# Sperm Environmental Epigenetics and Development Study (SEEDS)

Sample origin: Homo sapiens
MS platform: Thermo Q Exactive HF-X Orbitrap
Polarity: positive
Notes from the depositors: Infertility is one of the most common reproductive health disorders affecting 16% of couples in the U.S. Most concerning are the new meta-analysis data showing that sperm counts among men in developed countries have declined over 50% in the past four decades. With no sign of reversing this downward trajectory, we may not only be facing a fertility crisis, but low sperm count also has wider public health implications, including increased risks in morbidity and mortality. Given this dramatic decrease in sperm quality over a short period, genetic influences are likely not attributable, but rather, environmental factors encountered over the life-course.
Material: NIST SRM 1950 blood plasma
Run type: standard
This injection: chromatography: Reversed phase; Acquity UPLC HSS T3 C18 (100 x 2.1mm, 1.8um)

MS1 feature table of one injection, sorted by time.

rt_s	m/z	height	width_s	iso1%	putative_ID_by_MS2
845	182.0237	1.3e7	82	-
845	132.9583	1.1e7	8	-
845	122.9749	1.1e7	8	-
848	120.9795	2.9e7	20	-
848	151.0053	2.2e7	20	-
851	120.9794	2.8e7	8	-
853	116.9860	4.5e7	13	-
856	134.1176	2.3e7	31	-
856	151.0053	2.2e7	28	-
859	335.1252	1.3e8	5	20
859	149.0232	2.7e7	8	-
859	91.0543	2.1e7	6	-
859	313.1433	1.8e7	5	-
859	342.3365	1.8e7	6	-
862	132.9583	1.1e7	16	-
864	301.1409	1.7e8	6	18
864	149.0233	5.4e7	6	8
864	163.0390	3.1e7	9	10
864	181.0496	2.9e7	9	10
864	279.1590	2.4e7	6	18
865	120.9795	2.7e7	5	-
869	149.0123	8.2e7	9	-
872	339.2504	2.1e7	5	-
876	139.0730	8.9e7	19	-
878	149.0122	7.8e7	8	-
878	168.9803	2.3e7	58	-
884	129.0303	1.1e7	97	-
886	122.9749	1.1e7	38	-
889	139.0730	8.8e7	35	-
889	120.9795	3.1e7	27	-
889	132.9583	1.1e7	11	-
889	83.0604	1.1e7	179	-
891	149.0122	7.2e7	6	-
891	166.9849	6.0e7	60	-
891	164.9846	5.3e7	60	-
891	134.1176	2.5e7	21	-
891	168.9803	2.4e7	8	-
891	163.9876	1.6e7	29	3
891	199.0111	1.3e7	60	-
891	122.9749	1.2e7	6	-
891	73.0648	1.2e7	52	-
891	129.0303	1.1e7	8	2
892	118.1227	4.2e7	51	-
892	151.0053	2.2e7	6	-
892	370.3679	1.0e7	6	23
895	335.2191	1.1e7	6	-	C18H32NaO4+
899	151.0053	2.0e7	33	-
899	118.9791	1.6e7	13	-
900	163.9876	1.4e7	8	-
900	199.0111	1.2e7	13	-
900	132.9583	1.1e7	9	-
902	309.2034	6.4e7	6	-
903	542.3245	2.0e7	5	-	LPC 20:5, C28H48NO7P [M+H]+
903	357.2786	1.7e7	6	24
903	415.2818	1.0e7	6	27
905	118.1227	4.4e7	12	-
905	425.2145	1.2e7	5	-
910	139.0731	7.6e7	12	-
910	494.3244	3.6e7	6	-
910	73.0648	1.3e7	17	-
914	166.9849	6.2e7	76	-
914	164.9846	5.2e7	23	-
914	134.1176	2.6e7	31	-
914	168.9803	2.4e7	52	-
916	120.9795	3.2e7	27	-
916	542.3222	1.8e7	5	-	C26H50NO7P [M+Na]+
917	544.3402	4.1e7	5	28
917	87.0805	3.4e7	11	-
920	87.0805	3.5e7	6	-
922	139.0730	7.5e7	9	-
922	129.0303	1.3e7	31	-
927	520.3399	9.4e8	6	28
927	544.3398	3.5e8	4	32	LPC 20:4, C28H50NO7P [M+H]+
927	542.3219	1.3e8	6	-	C26H50NO7P [M+Na]+
927	568.3397	5.4e7	9	-	LPC 22:6, C30H50NO7P [M+H]+
927	566.3217	4.9e7	4	-
927	279.6468	3.8e7	6	-
927	288.6331	2.7e7	6	-
927	291.6467	1.2e7	6	26
928	502.2929	1.6e7	4	-
929	184.0734	1.5e7	6	5
934	465.2824	4.1e7	12	24
934	120.9795	2.8e7	6	-
935	489.2824	2.5e7	10	29
935	129.0303	1.3e7	11	-
936	139.0730	6.5e7	12	6
936	118.1227	4.5e7	14	-
938	425.2896	1.1e7	10	26	C24H41O6+
938	407.2791	1.0e7	10	25	C24H39O5+
940	496.3397	1.3e9	4	27
941	518.3217	1.9e8	4	26	LPC 16:0, C24H50NO7P [M+Na]+
941	267.6467	2.4e7	4	27
941	275.6329	1.8e7	4	27
941	292.6462	1.0e7	4	-
942	546.3557	1.4e8	4	30	LPC 20:3, C28H52NO7P [M+H]+
942	568.3376	3.4e7	4	-
942	522.3555	2.7e7	4	27	LPC 18:1, C26H52NO7P [M+H]+
942	301.6409	1.0e7	4	-
947	441.2822	7.3e7	6	24
947	401.2897	2.2e7	11	23	C22H41O6+
948	164.9845	4.4e7	18	-
948	151.0053	1.6e7	19	-
948	129.0303	1.5e7	16	-
950	280.6547	1.9e7	6	27
951	522.3557	4.1e8	5	28	LPC 18:1, C26H52NO7P [M+H]+
951	544.3377	1.0e8	5	28
951	288.6407	2.3e7	6	30
951	289.6409	2.2e7	6	-
953	339.2504	1.0e7	7	-
957	401.2660	1.2e8	4	26
957	425.2659	4.5e7	9	-
957	379.2839	3.9e7	4	-	C23H39O4+
957	572.3711	1.4e7	4	-	LPC 22:4, C30H54NO7P [M+H]+
958	377.2660	3.2e8	6	23
958	263.2367	4.7e7	6	21	C18H31O+
958	355.2839	4.1e7	6	-	MG 18:2, C21H38O4 [M+H]+
958	337.2734	2.9e7	9	20	C21H37O3+
958	245.2263	2.2e7	7	-	C18H29+
958	510.3556	2.1e7	6	26
960	118.1226	5.3e7	13	-
960	134.1175	3.2e7	10	-
960	120.9794	2.9e7	10	-
960	121.0648	1.9e7	4	-
960	151.0053	1.6e7	14	-
961	87.0805	7.2e7	11	-
961	467.2978	2.1e7	10	25
961	482.3604	2.1e7	4	-	C24H53NO6P+
961	279.2316	1.9e7	6	19	C18H31O2+
963	313.2734	1.6e8	4	-
964	353.2659	3.5e8	4	21
966	164.9845	4.6e7	16	-
966	168.9803	2.5e7	21	-
966	167.9827	2.0e7	32	-
966	425.2871	1.2e7	5	-
967	139.0729	5.4e7	20	-
967	524.3713	3.4e7	5	-
967	129.0303	1.9e7	11	-
970	508.3760	6.4e7	4	30
971	353.2658	2.6e9	4	21
971	313.2733	6.1e8	4	20
971	331.2838	3.8e8	4	21
971	239.2367	5.9e7	4	-	C16H31O+
971	269.2260	5.2e7	4	-
971	95.0855	1.7e7	4	-
971	381.2995	1.3e7	4	-
971	433.2090	1.2e7	5	-
971	109.1012	1.1e7	4	-
972	403.2815	3.0e7	4	-
974	166.9849	6.3e7	6	-
975	524.3714	5.2e8	6	29	LPC 18:0, C26H54NO7P [M+H]+
975	546.3533	1.2e8	4	-
977	87.0805	7.0e7	7	-
978	167.9827	2.6e7	9	-
980	379.2817	2.9e8	6	23
980	327.2293	3.1e7	4	-
980	357.2997	2.5e7	6	20	MG 18:1, C21H40O4 [M+H]+
980	305.2473	2.3e7	6	-
980	339.2892	2.1e7	6	23
980	265.2524	1.8e7	6	-	C18H33O+
980	535.3972	1.0e7	6	34
981	87.0805	8.3e7	12	-
981	469.3136	4.5e7	7	27
981	134.1176	3.4e7	10	-
981	335.1666	3.0e7	4	-
981	129.0303	2.4e7	12	-
981	429.3210	1.0e7	9	27	C24H45O6+
984	118.1227	5.5e7	6	-
987	118.1227	6.4e7	6	-
987	139.0730	4.3e7	16	-
987	367.2817	3.9e7	6	-
987	120.9795	3.7e7	6	-
987	151.0053	1.6e7	17	3
989	164.9845	5.0e7	18	-
989	134.1176	3.9e7	12	-
989	167.9827	3.5e7	9	-
989	168.9803	3.2e7	19	-
989	353.2449	1.4e7	6	-
990	87.0805	9.4e7	19	-
990	120.9795	3.5e7	14	-
992	129.0303	2.9e7	12	-
995	381.2973	3.9e8	4	-
998	129.0303	3.0e7	10	-
999	491.3708	1.1e7	9	34
1001	381.2973	2.6e9	4	23
1001	341.3047	3.9e8	4	22
1001	359.3152	2.4e8	4	24
1001	739.6061	5.2e7	4	43
1001	267.2680	3.7e7	4	-	C18H35O+
1001	95.3225	2.6e7	7	-
1001	376.3420	2.1e7	4	-	C21H46NO4+
1001	95.3231	1.5e7	4	-
1001	299.2942	1.5e7	4	-	C19H39O2+
1001	369.2998	1.2e7	4	-	C22H41O4+
1001	95.0856	1.0e7	6	-
1005	118.1227	7.2e7	19	-
1005	151.0053	1.6e7	7	-
1007	87.0805	9.4e7	6	-
1007	122.9749	1.9e7	9	-
1008	120.9795	5.0e7	8	-
1008	139.0730	2.9e7	12	-
